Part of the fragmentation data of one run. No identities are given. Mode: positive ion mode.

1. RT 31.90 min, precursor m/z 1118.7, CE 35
m/z	height
341.0	24.4
486.5	28.0
537.5	46.5
835.6	8.1
938.0	18.6
939.4	65.3
989.4	26.4
1031.4	100.0
1054.7	28.4

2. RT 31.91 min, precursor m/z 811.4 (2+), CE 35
m/z	height
666.0	11.5
679.8	26.1
680.5	27.0
681.3	3.0
722.6	13.9
723.5	3.6
727.7	4.2
736.6	100.0
737.4	23.3
787.8	7.5
788.5	19.7
793.2	6.7
794.1	5.2
801.8	6.6
994.4	5.2
1065.5	7.3
1066.6	4.7
1164.6	14.6
1165.6	9.6
1166.7	4.5
1221.6	8.1
1222.6	5.9

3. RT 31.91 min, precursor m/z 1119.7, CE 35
m/z	height
722.5	33.4
814.0	45.3
853.1	69.9
962.5	60.2
1087.3	100.0
1101.7	65.7

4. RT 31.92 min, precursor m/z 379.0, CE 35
m/z	height
309.9	29.5
310.9	100.0

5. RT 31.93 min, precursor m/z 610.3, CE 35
m/z	height
174.2	2.4
195.1	15.1
224.1	2.7
236.2	7.8
336.1	2.6
348.3	2.0
365.2	11.9
366.3	6.4
368.1	10.3
369.3	3.0
397.2	100.0
398.3	31.0
413.3	2.1
434.1	2.6
436.2	12.4
437.3	3.3
448.2	98.9
449.2	30.0
577.3	23.5
578.3	11.9
591.2	2.4
592.2	3.2

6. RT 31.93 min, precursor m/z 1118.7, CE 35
m/z	height
610.1	14.3
670.4	18.4
809.2	34.2
822.3	100.0
858.3	17.8
1009.0	21.1
1020.1	62.6
1088.0	90.6
1100.6	50.7

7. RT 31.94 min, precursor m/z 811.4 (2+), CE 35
m/z	height
665.9	6.9
666.5	8.9
680.1	51.8
680.9	7.7
722.6	12.3
727.7	4.4
736.6	100.0
737.5	13.9
788.2	18.0
789.0	3.6
793.2	8.8
794.0	3.6
801.7	5.5
994.5	4.0
995.4	2.6
1065.5	7.2
1066.6	5.4
1164.5	13.6
1165.6	11.7
1166.7	2.9
1221.6	6.2
1222.6	4.7

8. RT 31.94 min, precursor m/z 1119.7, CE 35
m/z	height
623.4	14.2
669.2	27.4
687.3	47.5
793.9	36.4
810.9	100.0
902.3	52.2
957.4	28.8
962.8	85.1
1007.5	21.0
1013.4	18.2
1031.7	82.6
1061.7	37.1
1091.7	7.5

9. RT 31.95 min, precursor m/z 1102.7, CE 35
m/z	height
339.3	5.5
372.2	4.5
391.2	4.8
485.3	26.9
486.3	19.8
487.2	4.2
504.3	4.2
598.4	4.9
607.3	9.3
608.3	5.2
647.3	29.7
648.4	20.2
665.2	100.0
666.3	45.7
891.4	6.0
892.3	12.5
893.4	5.0
970.5	4.4
1043.4	9.1
1044.5	15.3
1083.5	18.0
1084.5	33.3

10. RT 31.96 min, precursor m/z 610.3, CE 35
m/z	height
174.2	2.2
195.1	12.5
224.2	2.2
236.2	7.5
348.3	1.8
365.3	10.7
366.3	4.6
368.3	11.5
369.3	2.2
380.4	1.8
397.3	100.0
398.3	22.8
413.3	2.0
434.2	2.5
436.3	13.5
437.3	3.3
448.2	94.0
449.2	23.9
577.3	20.2
578.3	8.2
591.3	1.9
592.2	3.8

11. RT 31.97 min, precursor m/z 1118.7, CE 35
m/z	height
486.1	40.0
597.5	30.9
728.2	13.9
779.3	39.5
1086.1	100.0

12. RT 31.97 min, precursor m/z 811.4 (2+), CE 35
m/z	height
308.3	3.0
665.8	6.8
666.5	8.9
680.1	46.4
681.0	9.9
722.6	12.3
723.4	3.3
736.6	100.0
737.4	17.4
788.1	17.2
789.0	3.4
793.1	5.5
794.0	4.8
801.8	5.7
994.4	4.0
1065.5	6.8
1066.4	4.0
1164.6	15.7
1165.6	11.8
1166.6	3.4
1221.6	5.1
1222.6	3.9

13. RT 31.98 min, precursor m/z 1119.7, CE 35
m/z	height
610.5	22.0
711.8	81.2
732.7	100.0
781.7	43.5
787.9	16.9
811.2	19.4
954.4	87.3
957.5	27.3
959.4	97.8
1019.4	53.1
1091.2	89.4

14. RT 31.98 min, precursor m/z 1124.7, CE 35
m/z	height
863.6	2.1
864.6	2.8
882.4	1.5
898.7	1.9
948.8	1.1
994.6	9.2
995.6	6.3
1037.7	3.0
1038.7	3.9
1061.7	1.3
1062.7	1.2
1065.6	100.0
1066.6	94.0
1095.7	3.1
1096.7	3.6
1105.7	27.2
1106.7	20.5

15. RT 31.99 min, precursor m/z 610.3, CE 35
m/z	height
174.2	2.8
195.1	16.3
196.2	2.4
224.2	3.0
236.2	7.3
337.3	2.0
348.2	2.4
365.3	11.8
366.4	4.8
368.2	10.2
369.2	3.4
397.3	100.0
398.3	26.4
434.2	3.0
436.1	15.6
437.1	3.7
448.2	99.3
449.2	28.1
577.3	25.3
578.3	10.5
591.3	2.3
592.2	3.1

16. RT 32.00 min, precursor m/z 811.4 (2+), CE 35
m/z	height
308.2	4.6
665.9	10.0
666.6	13.2
680.1	88.0
681.0	12.9
722.7	18.5
727.7	6.1
728.6	5.2
736.4	100.0
737.0	90.4
737.9	4.3
788.2	26.2
788.9	7.2
793.1	13.0
794.0	8.2
801.7	10.1
1065.5	9.7
1066.5	8.2
1164.5	26.1
1165.6	23.0
1221.5	10.6
1222.6	8.8

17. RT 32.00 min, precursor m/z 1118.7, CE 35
m/z	height
603.2	68.0
610.4	24.9
794.4	27.1
795.1	100.0
990.6	20.0
1060.4	13.1
1086.5	64.1

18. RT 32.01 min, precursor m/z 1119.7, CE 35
m/z	height
563.9	40.1
650.6	59.4
796.8	39.2
828.3	100.0
864.5	22.2
962.3	19.2
988.4	79.4
1008.9	32.4
1087.0	15.6
1096.1	99.1

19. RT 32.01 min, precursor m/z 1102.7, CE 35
m/z	height
339.1	7.5
485.3	23.3
486.3	23.4
487.3	7.9
504.3	8.4
607.3	13.7
608.3	6.5
647.3	29.2
648.3	28.2
665.2	100.0
666.3	91.7
746.3	6.0
874.4	5.5
891.5	12.2
892.5	15.6
971.4	6.0
989.6	5.9
1043.4	10.5
1044.5	20.4
1074.3	6.6
1083.7	16.1
1084.5	43.1

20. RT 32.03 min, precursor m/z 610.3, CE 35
m/z	height
174.2	4.1
192.2	1.5
195.1	14.4
196.2	1.5
224.2	1.6
236.1	7.3
365.3	10.5
366.3	4.5
368.3	11.6
369.2	2.0
397.2	99.8
398.3	24.7
404.1	1.5
434.3	1.7
436.1	14.6
437.2	2.6
448.2	100.0
449.3	28.3
577.3	22.2
578.3	9.3
591.2	2.6
592.2	3.6

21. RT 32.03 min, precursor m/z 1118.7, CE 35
m/z	height
339.1	21.8
485.7	28.1
648.4	100.0
938.3	16.5
955.6	88.6
990.9	55.4
1008.8	52.6
1050.8	60.4
1100.7	42.9

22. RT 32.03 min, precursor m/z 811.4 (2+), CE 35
m/z	height
666.1	9.8
667.0	3.4
680.2	47.4
681.0	13.5
722.7	11.9
727.8	3.2
728.6	3.1
736.7	100.0
737.5	29.7
788.3	19.3
789.1	7.1
793.2	5.2
793.9	3.8
794.6	3.5
994.5	3.5
1065.5	3.9
1066.5	7.2
1164.6	9.6
1165.6	17.9
1166.6	4.4
1221.6	4.8
1222.5	5.7

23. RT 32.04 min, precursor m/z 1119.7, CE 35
m/z	height
318.8	69.3
495.2	37.2
515.2	29.2
643.5	100.0
675.7	17.7
756.3	68.6
927.0	14.8
929.8	42.7
953.9	54.1
956.0	41.3
1057.7	58.4

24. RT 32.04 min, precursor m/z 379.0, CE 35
m/z	height
310.0	31.5
311.0	100.0

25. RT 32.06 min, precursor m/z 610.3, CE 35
m/z	height
174.2	2.4
195.1	17.4
196.1	2.4
224.2	2.6
236.2	6.2
353.2	2.7
365.2	14.2
366.2	5.0
368.2	8.9
369.3	3.3
397.2	100.0
398.2	34.5
404.3	2.3
434.2	2.7
436.1	16.1
437.3	4.8
448.2	99.7
449.3	32.4
577.3	20.8
578.3	15.5
591.4	2.7
592.4	2.2

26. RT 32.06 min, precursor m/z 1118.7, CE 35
m/z	height
583.5	11.9
666.0	100.0
725.2	53.9
826.9	26.8
837.6	40.0
860.0	25.6
945.3	52.7
1091.2	36.1

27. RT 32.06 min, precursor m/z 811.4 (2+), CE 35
m/z	height
308.2	3.0
666.1	9.9
666.8	3.3
679.8	26.1
680.5	32.5
722.7	9.4
723.5	4.5
728.0	8.4
736.6	100.0
737.5	20.1
787.8	8.5
788.5	14.6
793.1	5.3
794.0	4.5
801.7	5.5
1065.4	7.0
1066.4	4.6
1164.5	14.7
1165.5	13.0
1166.6	4.6
1221.6	5.8
1222.6	4.5

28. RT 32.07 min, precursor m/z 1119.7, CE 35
m/z	height
372.1	32.3
460.5	13.3
720.7	6.8
796.3	35.4
887.9	65.3
910.1	38.5
940.5	75.0
1013.8	100.0
1034.7	10.0
1055.0	50.2
1062.9	30.3
1075.7	51.2
1083.1	26.7
1092.2	18.1

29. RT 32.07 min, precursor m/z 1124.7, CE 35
m/z	height
768.4	1.3
863.5	1.3
864.7	2.0
898.6	1.1
899.6	1.2
949.6	1.4
994.7	4.1
995.6	5.9
1037.9	2.3
1038.8	4.1
1062.8	1.4
1065.6	48.9
1066.6	100.0
1067.7	1.9
1095.6	2.1
1096.6	3.7
1105.7	10.3
1106.6	27.3

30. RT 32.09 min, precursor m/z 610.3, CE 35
m/z	height
174.3	2.1
192.2	2.2
195.2	14.3
196.2	2.6
236.1	8.3
336.2	1.9
365.2	10.8
366.2	5.0
368.2	10.6
369.3	2.6
397.2	95.8
398.3	27.1
413.3	2.3
434.2	2.6
436.2	14.4
437.2	3.3
448.2	100.0
449.3	26.0
577.3	23.7
578.3	9.9
591.3	2.1
592.3	3.5

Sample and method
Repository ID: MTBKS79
